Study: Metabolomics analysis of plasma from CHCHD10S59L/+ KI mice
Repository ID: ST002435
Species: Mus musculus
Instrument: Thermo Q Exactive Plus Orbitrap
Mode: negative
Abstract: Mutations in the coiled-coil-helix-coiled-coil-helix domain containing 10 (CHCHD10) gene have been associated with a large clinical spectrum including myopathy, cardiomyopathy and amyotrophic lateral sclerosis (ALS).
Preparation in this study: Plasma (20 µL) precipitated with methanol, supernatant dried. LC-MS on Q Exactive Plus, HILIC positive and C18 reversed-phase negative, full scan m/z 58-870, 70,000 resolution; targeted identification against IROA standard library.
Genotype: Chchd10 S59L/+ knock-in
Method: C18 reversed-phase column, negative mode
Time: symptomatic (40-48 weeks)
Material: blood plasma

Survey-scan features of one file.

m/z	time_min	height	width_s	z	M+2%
387.166	0.83	1.5e6	3	1	-
95.013	0.83	1.3e6	3	-	-
284.099	0.83	1.2e6	3	-	-
179.055	0.84	1.8e8	3	1	1
225.061	0.84	8.3e7	4	1	2
89.023	0.84	5.6e7	4	1	1
119.034	0.84	3.2e7	3	1	1
161.045	0.84	2.5e7	4	1	1
113.023	0.84	2.0e7	4	1	-
71.012	0.84	1.8e7	3	1	-
101.023	0.84	1.6e7	4	1	1
143.034	0.84	1.2e7	4	1	-
337.126	0.84	8.5e6	3	1	3
157.061	0.84	6.3e6	3	1	-
149.045	0.84	4.9e6	4	1	-
59.012	0.84	4.0e6	1	1	-
164.038	0.84	2.0e6	3	-	-
344.102	0.84	1.8e6	3	1	-
368.109	0.84	1.4e6	4	-	-
139.984	0.84	1.1e6	3	-	-
87.007	0.84	3.9e6	4	1	9
181.071	0.84	1.2e6	3	-	-
286.061	0.84	4.8e6	4	1	-
367.106	0.85	1.0e7	4	-	-
412.031	0.85	7.8e6	4	1	4
366.109	0.85	2.7e6	3	-	-
159.077	0.85	1.7e6	4	1	-
114.030	0.85	1.3e6	3	-	-
157.036	0.85	1.1e7	3	1	-
269.088	0.85	2.4e6	5	-	-
414.140	0.85	1.7e6	2	1	-
307.115	0.85	1.3e6	3	-	-
115.920	0.86	5.4e6	2	-	-
75.007	0.86	1.3e6	3	-	-
267.084	0.86	1.2e6	3	-	-
195.051	0.86	6.3e7	3	1	1
193.035	0.86	1.3e7	3	1	-
277.973	0.86	1.9e6	4	-	-
165.040	0.87	1.0e7	3	1	2
264.041	0.87	2.9e6	3	1	-
253.057	0.87	1.8e6	3	1	-
72.992	0.87	2.8e6	4	-	-
389.134	0.87	1.8e6	3	1	-
466.124	0.87	1.5e6	3	1	-
200.017	0.87	1.2e6	3	-	-
132.029	0.88	5.4e7	3	1	1
135.029	0.88	2.4e7	3	1	1
154.011	0.88	8.4e6	3	1	-
88.039	0.88	3.4e6	5	-	-
221.999	0.88	1.7e6	3	-	-
317.980	0.88	3.5e6	2	1	-
237.974	0.88	1.5e6	3	-	-
387.115	0.88	1.1e7	3	1	3
365.005	0.88	4.2e6	3	1	4
474.147	0.88	3.9e6	2	1	5
287.050	0.88	1.8e6	2	-	-
455.103	0.88	1.3e6	2	-	-
341.109	0.89	3.3e6	2	1	-
323.979	0.89	1.4e6	3	-	-
285.083	0.90	1.1e6	1	-	-
105.018	0.90	7.5e6	2	1	-
251.989	0.90	2.4e6	2	-	-
354.073	0.90	1.6e6	2	-	-
116.927	0.91	4.2e7	5	-	-
277.033	0.91	1.8e7	2	1	2
439.087	0.91	6.1e6	2	1	4
117.928	0.91	5.0e6	5	-	-
164.956	0.91	2.9e6	2	-	-
329.945	0.91	2.2e6	2	1	-
144.923	0.91	2.1e6	3	-	-
114.933	0.91	2.0e6	5	-	-
380.896	0.91	1.3e6	1	-	-
118.926	0.91	1.3e6	2	-	-
230.007	0.91	1.2e6	2	-	-
324.094	0.91	1.1e6	2	1	-
96.968	0.91	6.4e7	2	-	-
115.920	0.91	2.3e7	2	-	-
78.958	0.91	9.7e6	2	-	-
278.982	0.91	7.8e6	1	1	-
194.946	0.91	7.2e6	1	-	-
176.935	0.91	5.5e6	1	-	-
216.928	0.91	5.0e6	2	-	-
196.894	0.91	4.2e6	1	-	-
232.902	0.91	2.5e6	2	-	-
99.925	0.91	2.5e6	3	-	-
209.066	0.91	2.0e6	1	-	-
75.007	0.91	1.7e6	2	-	-
314.906	0.91	1.6e6	2	-	-
173.092	0.91	1.6e6	3	-	-
241.892	0.91	1.5e6	1	-	-
113.925	0.91	1.1e6	2	-	-
198.917	0.91	1.1e6	2	-	-
285.990	0.92	2.7e6	1	1	-
383.967	0.92	1.3e6	2	1	-
259.023	0.92	9.1e6	4	-	-
233.078	0.92	3.7e6	4	1	-
333.060	0.92	1.2e6	2	1	-
215.033	0.92	1.8e7	2	1	34
377.086	0.92	4.4e6	2	1	32
92.927	0.92	3.0e6	1	-	-
199.037	0.92	1.6e6	2	1	44
108.901	0.93	2.3e6	1	-	-
110.898	0.93	1.4e6	6	-	-
94.924	0.93	2.2e6	5	-	-
321.966	0.93	1.7e6	3	1	38
215.067	0.94	9.0e7	2	1	1
237.049	0.94	6.7e6	2	1	-
253.023	0.94	4.1e6	2	1	8
453.125	0.94	1.2e6	1	1	-
375.909	0.94	1.2e6	2	-	-
339.933	0.94	1.2e6	2	-	-
469.099	0.94	1.1e6	1	-	-
314.993	0.94	3.0e6	2	1	-
313.045	0.95	8.4e6	2	1	2
221.834	0.95	3.2e6	2	-	-
335.027	0.95	2.6e6	2	1	-
257.811	0.95	2.4e6	2	-	-
351.001	0.95	1.4e6	2	1	10
232.902	0.95	1.3e6	1	-	-
170.901	0.95	1.2e6	3	-	-
194.946	0.95	4.5e6	2	-	-
176.935	0.95	3.9e6	2	-	-
196.894	0.95	3.4e6	1	-	-
154.927	0.95	3.0e6	3	-	-
216.928	0.95	2.6e6	1	-	-
259.808	0.95	2.3e6	2	-	-
223.831	0.95	2.1e6	3	-	-
319.812	0.95	1.2e6	1	-	-
357.000	0.95	1.2e6	1	-	-
171.006	0.96	8.9e6	5	1	-
203.067	0.96	5.7e6	2	1	-
132.945	0.96	5.1e6	2	-	-
134.894	0.97	8.5e7	8	-	-
135.894	0.97	9.7e6	8	-	-
136.891	0.97	2.9e7	8	-	-
132.899	0.97	4.2e6	8	-	-
160.841	0.97	4.0e6	13	-	-
155.865	0.97	2.3e6	10	-	-
199.805	0.97	5.2e7	11	1	22
153.868	0.98	3.7e6	10	-	-
197.808	0.99	1.0e8	11	1	-
195.811	0.99	7.9e7	11	-	-
193.815	0.99	4.4e6	11	-	-
174.839	0.99	2.5e6	7	-	-
196.811	0.99	1.6e6	11	-	-
137.891	0.99	2.9e6	8	-	-
229.012	0.99	1.4e6	10	-	-
207.811	0.99	1.3e6	6	-	-
241.758	1.00	1.3e7	6	-	-
243.755	1.00	9.4e6	5	1	28
239.760	1.00	7.0e6	6	1	-
162.838	1.00	4.0e6	13	-	-
172.842	1.00	2.7e6	7	-	-
287.706	1.00	1.5e6	4	-	-
285.708	1.01	1.5e6	4	-	-
164.835	1.01	1.1e6	10	-	-
209.808	1.01	1.7e6	6	-	-
122.893	1.02	1.2e6	7	-	-
80.915	1.02	1.6e6	8	-	-
209.833	1.05	1.9e6	13	-	-
133.013	1.05	4.0e6	6	-	-
122.893	1.07	1.8e6	8	-	-
207.836	1.07	5.6e6	14	-	-
159.859	1.07	1.2e6	8	-	-
161.849	1.07	1.1e6	12	-	-
164.839	1.08	1.6e6	12	-	-
157.862	1.09	1.9e6	13	-	-
78.918	1.09	1.5e6	8	-	-
205.839	1.09	5.7e6	14	-	-
163.846	1.09	1.2e6	13	-	-
217.865	1.10	2.2e6	8	-	-
162.842	1.10	1.9e6	12	-	-
297.734	1.10	2.9e6	9	-	-
299.731	1.10	1.5e6	9	1	-
215.868	1.11	3.4e6	8	-	-
229.048	1.13	3.2e6	5	1	34
434.580	1.13	1.5e6	6	-	-
315.042	1.13	1.1e6	24	-	-
432.583	1.13	1.3e6	6	1	-
317.937	1.14	1.4e6	4	1	66
61.987	1.14	4.2e6	7	-	-
225.897	1.15	1.4e6	5	-	-
152.995	1.15	1.2e6	7	-	-
261.073	1.16	5.8e6	6	1	-
295.737	1.16	2.3e6	8	-	-
117.928	1.16	2.3e6	10	1	-
160.024	1.16	1.3e6	5	-	-
239.077	1.16	1.3e6	4	1	-
321.967	1.16	1.1e6	2	1	33
112.984	1.17	1.1e6	8	-	-
285.990	1.18	2.1e6	5	1	-
443.921	1.18	1.2e6	4	1	-
215.067	1.18	7.3e6	7	-	-
233.078	1.19	9.6e6	6	-	-
313.066	1.19	2.0e6	5	-	-
96.959	1.19	1.4e6	8	-	-
134.894	1.21	2.1e7	4	-	-
342.000	1.21	1.0e7	20	-	-
136.891	1.21	6.0e6	4	-	-
135.894	1.21	2.0e6	5	1	39
